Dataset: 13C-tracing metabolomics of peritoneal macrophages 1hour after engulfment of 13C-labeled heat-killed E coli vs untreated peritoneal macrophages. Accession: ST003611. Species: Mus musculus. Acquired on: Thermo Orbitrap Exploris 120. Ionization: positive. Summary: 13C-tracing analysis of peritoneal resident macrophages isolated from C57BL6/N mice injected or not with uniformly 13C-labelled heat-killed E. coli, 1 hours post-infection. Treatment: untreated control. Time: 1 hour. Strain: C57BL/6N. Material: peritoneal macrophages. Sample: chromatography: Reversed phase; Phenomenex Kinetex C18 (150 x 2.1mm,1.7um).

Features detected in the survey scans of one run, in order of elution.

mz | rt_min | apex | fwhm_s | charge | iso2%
82.537 | 0.07 | 1.2e6 | 3 | - | -
98.014 | 0.07 | 5.3e5 | 1 | - | -
81.521 | 0.07 | 1.2e6 | 2 | - | -
111.020 | 0.07 | 1.2e6 | 2 | - | -
101.011 | 0.07 | 6.1e4 | 4 | - | -
186.956 | 0.09 | 5.5e5 | 7 | - | -
89.008 | 0.09 | 2.1e5 | 32 | - | -
82.537 | 0.11 | 1.2e6 | 1 | - | -
101.012 | 0.11 | 6.8e4 | 4 | - | -
202.078 | 0.12 | 1.0e6 | 2 | - | -
112.018 | 0.12 | 5.4e5 | 9 | - | -
101.509 | 0.12 | 1.4e5 | 32 | - | -
83.038 | 0.14 | 1.1e5 | 5 | - | -
186.956 | 0.15 | 5.5e5 | 2 | - | -
109.522 | 0.16 | 8.9e4 | 32 | - | -
82.537 | 0.16 | 1.3e6 | 4 | - | -
182.985 | 0.16 | 6.1e5 | 11 | - | -
186.981 | 0.16 | 1.8e5 | 34 | - | -
111.522 | 0.16 | 1.3e5 | 33 | - | -
112.018 | 0.17 | 5.6e5 | 24 | - | -
101.012 | 0.17 | 6.4e4 | 5 | - | -
110.522 | 0.18 | 6.3e4 | 3 | - | -
202.078 | 0.18 | 1.0e6 | 2 | - | -
99.531 | 0.18 | 4.9e5 | 2 | - | -
113.017 | 0.18 | 8.3e4 | 25 | - | -
90.009 | 0.18 | 8.1e4 | 8 | - | -
112.520 | 0.19 | 6.0e4 | 3 | - | -
70.013 | 0.20 | 6.2e5 | 5 | - | -
82.537 | 0.21 | 1.2e6 | 2 | - | -
186.956 | 0.21 | 6.5e5 | 4 | - | -
98.014 | 0.21 | 4.3e5 | 3 | - | -
111.020 | 0.22 | 1.2e6 | 2 | - | -
110.522 | 0.22 | 6.1e4 | 1 | - | -
81.521 | 0.22 | 1.2e6 | 2 | - | -
161.970 | 0.23 | 9.7e4 | 34 | - | -
202.078 | 0.25 | 1.0e6 | 4 | - | -
98.014 | 0.25 | 3.8e5 | 1 | - | -
83.038 | 0.25 | 1.2e5 | 5 | - | -
82.537 | 0.26 | 1.3e6 | 5 | - | -
149.956 | 0.26 | 8.0e4 | 22 | - | -
81.521 | 0.26 | 1.3e6 | 3 | - | -
186.956 | 0.27 | 7.2e5 | 4 | - | -
158.003 | 0.27 | 5.0e5 | 22 | - | -
110.522 | 0.27 | 6.4e4 | 2 | - | -
101.012 | 0.27 | 5.9e4 | 3 | - | -
70.013 | 0.29 | 6.7e5 | 18 | - | -
202.078 | 0.29 | 1.0e6 | 2 | - | -
83.038 | 0.30 | 1.2e5 | 5 | - | -
186.956 | 0.32 | 7.6e5 | 4 | - | -
110.522 | 0.32 | 6.6e4 | 3 | - | -
303.884 | 0.33 | 8.6e4 | 25 | - | -
82.537 | 0.34 | 1.3e6 | 5 | - | -
202.078 | 0.35 | 1.0e6 | 1 | - | -
111.020 | 0.35 | 1.2e6 | 2 | - | -
202.078 | 0.38 | 1.0e6 | 3 | - | -
111.020 | 0.38 | 1.2e6 | 8 | - | -
186.956 | 0.38 | 8.2e5 | 5 | - | -
182.985 | 0.38 | 5.6e5 | 4 | - | -
90.009 | 0.38 | 7.8e4 | 5 | - | -
83.038 | 0.39 | 1.0e5 | 2 | - | -
110.522 | 0.39 | 6.4e4 | 5 | - | -
182.985 | 0.40 | 5.5e5 | 10 | - | -
90.009 | 0.42 | 6.8e4 | 2 | - | -
202.078 | 0.43 | 1.0e6 | 3 | - | -
98.014 | 0.43 | 4.2e5 | 4 | - | -
83.038 | 0.43 | 1.3e5 | 3 | - | -
81.521 | 0.43 | 1.1e6 | 2 | - | -
82.537 | 0.46 | 1.2e6 | 3 | - | -
199.988 | 0.46 | 2.9e5 | 30 | - | -
156.966 | 0.46 | 1.5e5 | 31 | - | -
204.967 | 0.46 | 1.2e5 | 27 | - | -
110.522 | 0.46 | 6.5e4 | 3 | - | -
130.967 | 0.47 | 2.2e5 | 31 | - | -
258.887 | 0.47 | 5.9e4 | 21 | - | -
79.018 | 0.48 | 1.0e6 | 4 | - | -
202.078 | 0.48 | 1.0e6 | 3 | - | -
159.965 | 0.48 | 8.5e4 | 28 | - | -
90.009 | 0.48 | 7.0e4 | 3 | - | -
254.949 | 0.48 | 7.8e4 | 29 | - | -
83.038 | 0.49 | 1.1e5 | 3 | - | -
90.009 | 0.49 | 7.0e4 | 2 | - | -
82.537 | 0.50 | 1.3e6 | 2 | - | -
186.956 | 0.50 | 8.2e5 | 5 | - | -
148.977 | 0.50 | 2.7e5 | 31 | - | -
176.972 | 0.50 | 6.4e5 | 30 | - | -
236.939 | 0.51 | 1.6e5 | 29 | - | -
282.910 | 0.51 | 7.4e4 | 25 | - | -
110.522 | 0.51 | 6.0e4 | 3 | - | -
83.038 | 0.51 | 1.1e5 | 3 | - | -
171.993 | 0.52 | 3.4e5 | 29 | - | -
201.008 | 0.52 | 9.1e4 | 29 | - | -
90.009 | 0.52 | 7.1e4 | 2 | - | -
111.020 | 0.53 | 1.0e6 | 4 | - | -
114.972 | 0.53 | 1.4e5 | 31 | - | -
128.951 | 0.53 | 7.6e4 | 26 | - | -
205.438 | 0.53 | 5.1e5 | 3 | 3 | -
74.032 | 0.54 | 1.7e5 | 1 | - | -
243.922 | 0.54 | 2.2e5 | 2 | - | -
225.911 | 0.54 | 2.2e5 | 2 | - | -
111.550 | 0.55 | 2.2e5 | 2 | - | -
